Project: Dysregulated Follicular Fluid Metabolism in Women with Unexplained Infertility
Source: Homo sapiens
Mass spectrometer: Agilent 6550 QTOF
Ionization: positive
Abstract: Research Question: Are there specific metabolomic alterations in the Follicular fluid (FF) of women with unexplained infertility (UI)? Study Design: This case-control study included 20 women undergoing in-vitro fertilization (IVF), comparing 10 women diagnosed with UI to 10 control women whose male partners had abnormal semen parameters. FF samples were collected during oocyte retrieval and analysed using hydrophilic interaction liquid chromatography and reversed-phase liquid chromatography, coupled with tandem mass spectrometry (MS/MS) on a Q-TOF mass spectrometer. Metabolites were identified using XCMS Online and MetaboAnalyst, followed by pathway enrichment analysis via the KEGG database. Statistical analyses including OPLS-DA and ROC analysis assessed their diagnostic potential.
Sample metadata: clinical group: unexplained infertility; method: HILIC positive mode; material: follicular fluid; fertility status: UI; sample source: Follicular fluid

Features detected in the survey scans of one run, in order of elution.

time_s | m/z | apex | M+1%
25 | 112.0483 | 1.6e3 | -
30 | 267.1359 | 1.7e3 | -
30 | 455.1146 | 1.6e3 | -
33 | 455.3314 | 1.8e3 | -
48 | 115.1221 | 2.3e3 | -
48 | 152.0556 | 1.9e3 | -
48 | 376.1862 | 1.9e3 | -
48 | 571.4532 | 1.6e3 | -
60 | 905.7480 | 6.6e3 | 66
60 | 882.7498 | 5.9e3 | -
60 | 383.3238 | 5.4e3 | -
60 | 305.3006 | 3.4e3 | -
62 | 703.5013 | 6.8e3 | -
62 | 424.3598 | 6.7e3 | -
62 | 284.2922 | 5.5e3 | -
62 | 855.7339 | 4.3e3 | -
62 | 862.7765 | 3.6e3 | -
65 | 123.1156 | 4.7e3 | -
65 | 128.0612 | 3.6e3 | -
68 | 123.0798 | 4.7e3 | -
68 | 248.0688 | 4.3e3 | -
71 | 132.1004 | 6.3e3 | -
71 | 223.1522 | 5.6e3 | -
71 | 351.2825 | 4.8e3 | -
71 | 258.2765 | 4.1e3 | -
71 | 888.7917 | 3.4e3 | -
71 | 907.7623 | 3.4e3 | -
71 | 890.8075 | 2.7e3 | -
74 | 288.2511 | 6.1e3 | -
74 | 718.8093 | 2.4e3 | -
78 | 614.4773 | 3.4e3 | -
78 | 208.1526 | 3.1e3 | -
78 | 144.1015 | 3.1e3 | -
82 | 157.0960 | 6.2e3 | -
82 | 532.4294 | 5.4e3 | -
82 | 114.1263 | 3.9e3 | -
82 | 135.0095 | 3.6e3 | -
82 | 198.1836 | 3.3e3 | -
82 | 447.3428 | 3.0e3 | -
82 | 122.0953 | 2.9e3 | -
